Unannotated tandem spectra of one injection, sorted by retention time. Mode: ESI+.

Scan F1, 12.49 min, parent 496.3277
104.0501:6 105.1116:2 184.0063:19 185.0621:8 185.9948:5 433.4481:1 440.1773:2 451.4240:2 476.3992:3 477.3673:13 478.3401:100 479.3133:6

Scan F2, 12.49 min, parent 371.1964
101.0594:3 116.9676:8 118.9833:1 129.0544:1 159.0202:11 161.0296:1 165.0303:1 192.8965:2 195.0350:60 211.0508:1 215.0820:20 252.9543:1 268.9486:4 295.0001:1 301.1212:2 310.9955:6 329.0059:6 353.0427:3 371.1965:100

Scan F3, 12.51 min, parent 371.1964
83.0728:9 101.0675:10 128.9730:23 147.0146:21 158.9474:48 165.0666:9 194.9828:26 211.0181:10 215.0654:99 215.9540:3 241.1328:30 259.1588:93 268.3226:9 268.9590:5 271.1110:4 287.2430:4 295.0676:14 301.2082:5 311.0826:14 313.0695:6 315.1306:8 325.2689:5 326.2728:7 329.0111:100 329.9824:6 353.1640:35 354.1673:6 355.1300:39

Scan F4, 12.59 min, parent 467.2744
197.0638:9 215.0281:12 243.0437:7 260.9992:14 269.1046:8 312.3371:4 333.1499:8 341.0074:4 369.2048:4 371.2159:20 387.2975:5 389.2206:49 390.2780:4 393.2390:4 404.3471:6 407.4495:6 409.2892:6 410.1469:6 411.1017:14 417.1311:10 421.3723:21 422.3246:44 431.3134:7 435.1517:43 436.0707:8 448.4399:7 449.3205:100 450.2470:20

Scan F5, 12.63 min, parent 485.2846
121.0636:3 131.8881:2 165.0896:2 184.0712:2 267.8234:1 298.7970:2 299.9776:1 313.9858:2 369.7328:2 373.8531:1 374.1832:2 429.2545:1 485.2788:100

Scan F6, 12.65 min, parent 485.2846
195.1794:8 205.2558:10 279.2110:8 289.1566:11 291.2300:18 312.2387:8 359.2932:65 366.2875:12 371.4165:8 377.3996:9 378.3385:9 392.9290:15 395.3114:11 403.3604:8 404.4226:15 422.3356:70 425.2795:22 426.4067:21 427.3992:26 429.2682:31 440.4198:44 443.5284:11 449.2775:16 453.3728:10 465.2634:10 467.4536:100 468.3516:30 476.8699:33

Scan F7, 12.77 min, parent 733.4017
185.0557:60 187.0532:8 230.1942:10 244.0569:4 256.2521:5 285.1544:14 490.3424:5 504.3054:7 527.3468:5 547.4949:3 548.4924:2 549.3105:18 556.5225:2 575.4015:2 587.3426:77 589.3839:18 590.3744:3 601.3990:100 605.3223:2 612.4414:3 640.4542:2 658.5282:22 675.4773:2 690.4729:7 697.5767:2 701.4456:2 715.6729:5 716.5452:11

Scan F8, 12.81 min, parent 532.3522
104.1065:2 146.9810:3 319.1078:4 375.1701:100 431.2322:77 487.2946:28 532.3514:5

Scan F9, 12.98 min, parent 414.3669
116.1155:3 155.0284:8 172.1393:5 187.1655:3 255.1949:1 268.1913:9 270.1872:2 282.2576:8 299.3419:2 309.2191:1 337.1042:3 351.2434:17 352.0256:1 354.2652:2 355.2008:2 369.2318:14 382.3269:100 383.3579:7 396.2928:9 397.3232:30 405.8408:2

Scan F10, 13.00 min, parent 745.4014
197.0917:2 199.0406:2 201.0827:28 228.1245:2 242.0875:5 254.1959:1 256.1482:2 297.1656:5 361.1219:2 393.2467:2 504.3314:4 530.3358:1 539.2404:7 561.3558:2 567.3280:2 587.3809:2 599.3051:12 601.3366:33 602.1617:1 603.3671:100 604.4063:3 670.4070:1 713.4277:8 727.4318:1

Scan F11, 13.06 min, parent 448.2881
142.1599:1 243.0419:1 289.1241:3 290.2614:2 308.2579:1 313.2820:2 329.1536:11 361.3383:1 385.2528:1 391.2293:5 392.1355:13 402.0611:4 403.2276:100 430.3822:5 431.2999:2 432.1637:3 439.6693:2

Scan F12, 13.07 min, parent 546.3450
100.1116:2 104.1066:45 105.1098:14 106.1100:2 133.0853:4 165.0902:2 167.9788:6 177.1119:2 184.0723:100 185.0759:33 185.9894:1 186.0767:21 207.9968:1 209.1149:1 247.2045:1 291.2306:3 403.2305:1 459.2433:1 485.1997:6 503.2128:3 528.3326:13 529.3703:1 546.3422:37

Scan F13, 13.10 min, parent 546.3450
184.0255:21 184.9888:6 186.0051:5 361.2581:4 403.2288:1 441.1971:1 483.3509:2 485.2425:7 486.2662:2 501.3743:2 526.3745:3 527.3672:13 528.3834:100 529.4062:57

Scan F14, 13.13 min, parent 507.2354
113.0398:5 119.0848:6 146.9808:100 176.9915:9 193.1416:5 195.0014:25 269.0265:5 313.2720:16 341.3961:6 361.2717:10 383.2519:16 460.1465:5 482.3350:6

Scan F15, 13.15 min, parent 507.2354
125.0640:5 147.0157:12 195.0473:23 273.2566:6 361.3196:7 363.3592:5 377.3149:5 383.2963:32 384.2151:7 405.3803:6 406.3534:7 408.4767:12 414.8769:50 431.2949:5 444.4529:13 445.5282:7 447.4497:13 448.4853:10 449.3827:14 462.4657:27 463.2988:9 465.1065:15 472.4877:7 477.7184:8 488.3277:19 489.3935:100 490.3504:32 498.7016:8

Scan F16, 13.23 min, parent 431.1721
159.0795:3 208.8948:3 213.2130:2 215.1048:14 223.0615:4 237.0884:5 241.2338:14 243.2180:4 271.1556:29 271.7951:3 279.1002:11 311.3270:4 319.0220:33 320.0544:2 320.9158:33 335.1642:100 341.0106:2 342.0578:2 343.0108:13 353.2393:8 367.3387:2 368.2629:2 371.2170:1 375.0711:93 375.6808:7 386.3032:3 413.2086:6 414.3416:2

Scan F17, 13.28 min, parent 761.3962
183.9887:4 197.1952:3 199.1174:8 201.1067:21 202.0615:2 228.2192:2 242.1485:11 281.0945:1 282.1459:1 283.1424:1 297.3212:5 504.2242:2 505.1729:1 506.1946:2 520.2487:6 532.3367:4 534.3413:2 576.7153:6 577.5270:1 579.3474:1 603.4036:2 615.3405:7 617.3961:46 619.4285:100 686.4430:2 725.4764:2 729.5675:2 743.6067:1

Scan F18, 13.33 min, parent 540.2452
100.1115:2 127.0148:4 179.0453:4 181.0248:9 195.0405:3 209.0559:4 227.0454:1 283.0447:2 283.1077:7 301.0577:3 313.1182:21 339.1718:2 369.1806:47 383.0621:2 439.1254:67 479.1842:4 495.1875:100

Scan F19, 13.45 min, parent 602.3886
184.0596:3 265.3148:3 292.0994:3 339.3950:4 391.3596:3 459.3873:3 461.1991:3 502.6767:4 503.4857:6 505.6073:7 521.4720:3 525.0834:5 528.3301:3 539.3320:15 541.2917:3 542.3519:12 543.2983:10 544.3796:100 546.5580:4 557.4053:7 558.4609:4 559.4442:4 563.3819:3 564.3184:3 566.3220:8 584.3375:38 585.5026:17 586.1951:3

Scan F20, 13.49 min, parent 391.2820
71.1015:13 113.0833:36 148.9586:100 167.0132:20 261.1981:17 279.1520:98 280.0199:1 328.1762:2 331.2387:1 333.3809:2 335.1842:4 345.4260:1 346.3210:2 373.2517:7 374.3592:2

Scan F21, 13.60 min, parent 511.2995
227.2202:10 269.2375:7 280.2599:5 311.3138:9 339.3763:26 408.4432:7 413.3997:6 419.2862:5 425.9893:6 429.4979:6 438.6757:16 447.4936:10 448.3466:15 451.2237:27 452.7606:22 453.4199:17 454.3510:18 455.4217:17 465.4850:28 466.3303:98 468.4011:7 475.3519:47 476.4919:8 479.3062:7 493.4093:100 494.3331:27 499.8234:9 502.5609:12

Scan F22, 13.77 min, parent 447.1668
141.0878:3 147.0171:1 159.0634:4 176.9718:3 213.2050:2 215.0839:11 223.0132:9 241.0876:6 243.2306:4 253.1865:2 258.9973:15 265.2426:1 271.1886:17 279.0552:23 289.1597:5 307.2003:2 335.1198:100 383.3450:1 387.1399:1 391.1036:90 428.5013:1 429.3270:3 431.0280:9

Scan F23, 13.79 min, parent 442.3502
109.1330:6 123.1103:8 125.0903:4 137.0892:8 139.1011:4 144.9699:26 147.1306:3 151.0003:3 165.1267:5 221.1595:22 239.1807:51 239.9205:3 242.1510:6 245.1841:22 263.2301:14 269.2234:3 270.1684:10 271.1302:19 281.2754:6 365.3466:6 379.2914:24 382.1208:5 383.2956:38 384.2853:3 397.2613:100 406.3056:3 424.3131:27 425.4321:12

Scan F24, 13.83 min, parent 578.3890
123.0648:6 137.1003:7 184.0978:8 239.2098:6 293.1029:8 336.2834:6 362.2707:6 434.2761:9 437.3920:7 446.2964:6 447.1981:7 448.3366:7 449.4212:12 479.3811:10 499.4764:8 503.7008:7 515.4406:14 517.3463:6 518.3784:23 520.4187:100 529.3850:6 533.1591:13 542.5012:12 543.2947:8 559.8948:7 560.5430:44 561.4243:19 569.9578:8

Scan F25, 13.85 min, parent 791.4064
197.1013:2 199.0868:37 200.1630:16 201.1125:22 202.1113:9 268.2697:4 343.2083:91 344.2504:78 571.4689:3 575.3778:5 585.4172:2 605.6100:12 606.7355:14 607.6481:83 608.5847:3 642.4993:4 645.3571:10 646.3983:18 648.4509:8 651.6442:5 691.5122:2 693.3802:3 716.4902:30 717.4640:100 718.3217:3 760.5336:4 774.6168:13 775.6067:3

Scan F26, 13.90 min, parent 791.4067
197.0605:1 199.0911:31 199.9628:1 201.1342:18 268.2146:1 343.2358:96 344.1339:2 570.4600:1 574.4381:4 604.6908:1 605.6582:14 606.6277:100 607.3990:3 641.3555:1 645.3446:16 647.4396:4 690.4644:3 716.4603:74 717.4520:2 759.5404:2 773.6646:5 774.6421:3

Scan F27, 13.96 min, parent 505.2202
273.3280:4 311.2020:2 335.3495:2 361.3651:2 362.3796:11 363.2789:5 364.3307:17 377.3022:2 385.3970:2 407.1561:8 417.1623:2 429.3230:2 442.3364:3 444.4307:5 445.3205:10 446.4589:6 447.3372:5 449.1770:3 460.4397:5 462.3637:2 463.3079:2 471.4383:2 475.3048:2 485.3997:6 486.4159:6 487.3693:100 488.3326:66 489.1993:3

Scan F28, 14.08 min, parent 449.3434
121.1028:22 147.0287:20 150.9031:19 157.0832:22 176.1452:17 242.9553:84 245.1976:28 246.2213:23 269.1953:31 270.2530:33 273.2749:25 305.1760:18 306.1905:32 307.2709:17 313.3350:42 336.1026:19 337.1689:59 389.3243:34 390.2998:75 391.1938:16 392.2006:24 393.1354:80 394.1061:16 403.2668:21 404.2160:55 417.2443:28 431.3004:100 433.1736:50

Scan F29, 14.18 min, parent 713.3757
197.1847:5 199.1552:4 201.0857:38 228.2320:2 242.2040:5 254.2186:2 256.2379:1 297.1764:9 361.2539:3 472.2947:2 498.2784:1 528.4850:1 529.4174:1 555.3821:2 567.3124:18 569.3275:51 571.3593:100 571.9597:3 613.4722:2 615.6208:2 638.3160:2 681.4628:3 695.6703:3

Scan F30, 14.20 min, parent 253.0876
101.0015:2 121.1253:3 123.0470:4 125.1194:4 132.9718:3 137.1402:6 138.0232:2 139.0759:4 141.1283:4 151.1962:2 153.1361:5 155.1031:3 163.0918:5 165.1508:2 169.0862:5 175.0373:5 177.0974:5 179.1108:6 193.1151:19 194.9538:43 195.9456:3 197.2085:8 207.1723:9 210.9255:47 217.1838:18 218.1932:3 235.1605:100 236.1728:4

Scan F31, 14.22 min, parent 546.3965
184.0246:25 335.2734:1 361.3564:3 403.2485:3 441.3268:1 485.2380:10 486.2571:1 501.3074:1 528.3828:35 529.3920:100 530.2169:2

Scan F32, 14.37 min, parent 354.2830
103.0377:100 118.9598:1 175.0641:69 267.0902:1 296.3136:1 309.2864:6 319.2378:2 336.2336:11 337.2180:41 338.1752:1

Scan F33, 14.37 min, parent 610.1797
147.0652:3 149.0440:48 167.0542:11 184.0721:50 221.0829:62 222.2719:1 225.0415:6 239.0934:26 247.9389:1 257.1682:2 265.0100:2 266.9978:16 268.9767:5 269.1303:2 281.0494:35 285.0080:100 299.0600:46 326.9646:3 330.9204:1 339.0327:4 344.9741:16 355.0677:97 359.0274:2 400.9825:30 415.0327:8 418.9932:15 471.3661:2 568.1435:1

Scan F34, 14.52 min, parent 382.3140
100.1379:2 103.0207:100 119.1017:5 137.0337:3 175.0774:48 175.9488:5 222.1756:3 238.7952:2 250.2289:2 261.0524:2 268.2007:2 271.1747:2 284.2864:3 308.1861:3 314.7006:3 319.2400:3 321.1822:2 322.2490:10 324.0544:4 324.8923:4 333.9145:3 336.6982:10 337.3234:40 338.2549:2 346.1838:3 347.2973:4 364.2348:40 365.3830:17

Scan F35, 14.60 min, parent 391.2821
71.0904:14 113.0707:36 148.9894:100 166.9799:22 237.2371:1 259.9260:3 261.0361:19 279.1370:98 279.9708:3 303.2986:1 331.3595:2 333.1461:1 345.3068:1 346.4179:3 355.2411:1 373.2439:13 374.2690:3

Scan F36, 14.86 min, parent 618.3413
141.1656:3 184.1174:2 305.9839:100 306.9023:11 343.2156:2 344.0074:1 346.0112:6 412.1622:6 413.0304:2 447.4315:1 478.4337:1 490.2657:2 504.4925:2 516.3865:1 530.3449:5 535.4686:3 541.6080:3 547.0114:18 547.9506:3 549.4119:44 550.2429:2 555.3514:3 560.3315:2 573.5011:9 582.3754:2 583.2424:1 600.3040:26 601.4197:17

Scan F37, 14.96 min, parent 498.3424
104.1064:6 105.1098:2 124.9987:2 184.0721:100 185.0758:43 186.0765:33 315.2783:1 480.3317:3 498.3421:1

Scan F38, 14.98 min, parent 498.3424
183.9949:79 185.0141:36 185.9886:27 435.3570:3 443.1532:3 453.2623:3 478.3935:3 479.4095:5 480.3638:100 481.4323:3

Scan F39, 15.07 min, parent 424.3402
97.1243:4 123.1142:3 161.1799:2 167.1377:2 175.1458:3 179.1768:3 189.1830:2 241.1411:3 245.2061:12 255.1850:2 263.2737:5 267.1809:2 269.2236:4 281.2402:2 283.2852:2 295.2937:3 297.2645:2 309.3110:2 361.0995:9 365.3528:7 366.2778:2 368.2335:2 379.3460:14 388.3037:2 389.3591:2 406.3595:17 407.3430:100 408.2510:3

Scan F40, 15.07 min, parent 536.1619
104.1061:1 147.0647:5 149.0439:55 167.0543:11 176.9921:1 184.0720:5 195.0016:5 221.0827:13 223.0618:11 225.0414:4 239.0929:5 281.0494:79 283.0281:1 297.0782:1 299.0599:100 326.9637:7 341.0154:11 341.3025:2 344.9740:25 355.0674:3 359.0265:15 395.2769:1 415.0340:44 503.1024:3

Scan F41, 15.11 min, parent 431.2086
95.0252:15 98.9836:47 140.9856:7 149.0356:2 161.0716:13 161.0951:4 179.0819:1 207.0553:2 208.9520:6 210.9486:4 225.0424:41 225.0659:20 243.0488:1 251.1173:1 281.1282:4 289.1678:1 311.2928:3 312.2975:1 337.1901:8 343.0120:2 361.0242:3 431.2084:100

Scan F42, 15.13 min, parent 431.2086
95.0703:3 141.0171:3 161.1420:6 208.8992:13 211.0508:6 225.0620:71 226.0904:7 237.1359:12 291.1590:3 311.3105:17 312.2971:4 318.9681:55 320.0305:6 320.9348:100 321.8696:8 337.2372:18 338.2664:5 341.0643:6 342.0447:4 343.0814:29 350.2971:3 368.3520:6 370.9781:7 375.2813:22 386.3286:9 395.2265:6 413.2492:28 414.1571:8

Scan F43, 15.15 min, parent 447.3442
141.0077:70 141.8544:4 148.9642:7 183.0471:5 185.0573:7 243.1500:4 259.2999:3 279.1378:4 289.1013:100 307.2276:35 316.8800:3 321.3918:3 335.1653:4 337.1736:3 343.0213:4 353.1748:26 354.2869:5 362.9940:3 384.2456:7 387.1433:10 387.9218:3 389.3468:8 391.1664:39 392.2711:4 402.3445:5 429.3561:32 430.2635:14 431.1057:92

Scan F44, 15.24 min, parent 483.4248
116.0292:2 185.0828:31 187.1749:3 199.1160:9 256.2000:8 268.3037:2 299.3583:1 337.3679:100 339.3678:10 351.3458:3 408.4306:27 409.2884:1 420.3304:1 422.9640:1 438.4374:2 451.3802:1 465.4595:6 466.4955:6

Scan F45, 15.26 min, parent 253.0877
97.1011:4 105.1118:1 111.1436:2 113.0948:2 121.1369:2 123.0068:3 135.0884:1 137.1544:4 147.1228:2 151.1621:4 153.1334:2 155.1788:2 161.1459:3 165.1690:2 167.1502:2 169.1458:5 179.1977:6 181.0917:3 193.1059:15 195.1366:40 196.1369:2 207.2472:17 210.1066:4 211.1522:45 217.1854:15 221.1660:2 235.1867:100 236.1614:9

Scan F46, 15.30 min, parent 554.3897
184.0614:3 195.0945:3 257.0853:3 315.3045:4 327.2352:21 375.3540:4 385.2123:4 413.3688:25 420.3849:4 424.4155:3 433.1285:4 451.5130:5 454.4033:3 461.0699:4 471.2259:5 473.3084:13 478.3420:8 480.5028:5 491.3272:27 491.9672:3 493.8713:6 496.4478:38 498.3017:10 509.4154:100 510.3895:6 519.1760:4 536.3466:26 537.4260:31

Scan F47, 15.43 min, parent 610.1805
147.0650:2 149.0441:16 167.0548:3 184.0722:16 221.0831:28 225.0418:2 239.0935:13 266.9980:5 268.9783:1 281.0498:16 285.0082:29 299.0603:19 326.9630:1 344.9754:4 355.0680:100 359.0292:2 373.0780:2 400.9827:12 415.0346:8 418.9932:6 425.3255:2 489.0529:2

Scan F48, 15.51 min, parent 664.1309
184.0401:45 459.3163:12 479.4365:17 518.3978:43 519.3558:10 534.5004:12 551.4462:13 552.5110:22 565.5100:10 566.4550:13 571.4626:10 587.9794:11 600.5070:10 601.5717:14 604.5715:11 607.5048:81 608.4914:94 614.5842:10 618.3463:16 619.0530:13 619.6603:16 621.4266:43 628.4164:13 634.4816:9 645.5093:24 646.3755:100 647.4963:69 648.4089:9

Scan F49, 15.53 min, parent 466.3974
116.0660:2 155.0795:9 172.1023:5 187.0774:2 230.2829:3 239.1599:4 320.3597:11 321.3207:2 325.2193:2 334.3850:14 351.3795:2 385.3051:2 403.3332:4 408.2934:3 410.2183:4 421.2996:53 421.9580:3 430.3113:4 434.3730:100 435.3947:27 448.3132:24 449.3757:24 450.3952:3

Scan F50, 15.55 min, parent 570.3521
183.9664:16 273.2392:1 371.2090:3 385.3130:4 419.3964:3 489.4525:1 507.4838:2 509.3750:1 511.4365:1 525.4386:1 552.3456:100 553.4563:30

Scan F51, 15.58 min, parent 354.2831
103.0493:100 175.0350:74 262.2070:1 267.0374:2 309.2595:4 336.3265:10 337.1995:34

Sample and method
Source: Mus musculus
Instrument: LTQ Orbitrap Velos Pro
Sample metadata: time: 4 days; method: lipidomics LC-MS/MS positive mode, LTQ Orbitrap Velos Pro; material: lung
Dataset: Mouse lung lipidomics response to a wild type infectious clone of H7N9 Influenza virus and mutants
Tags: omics, lipidomics, H7N9
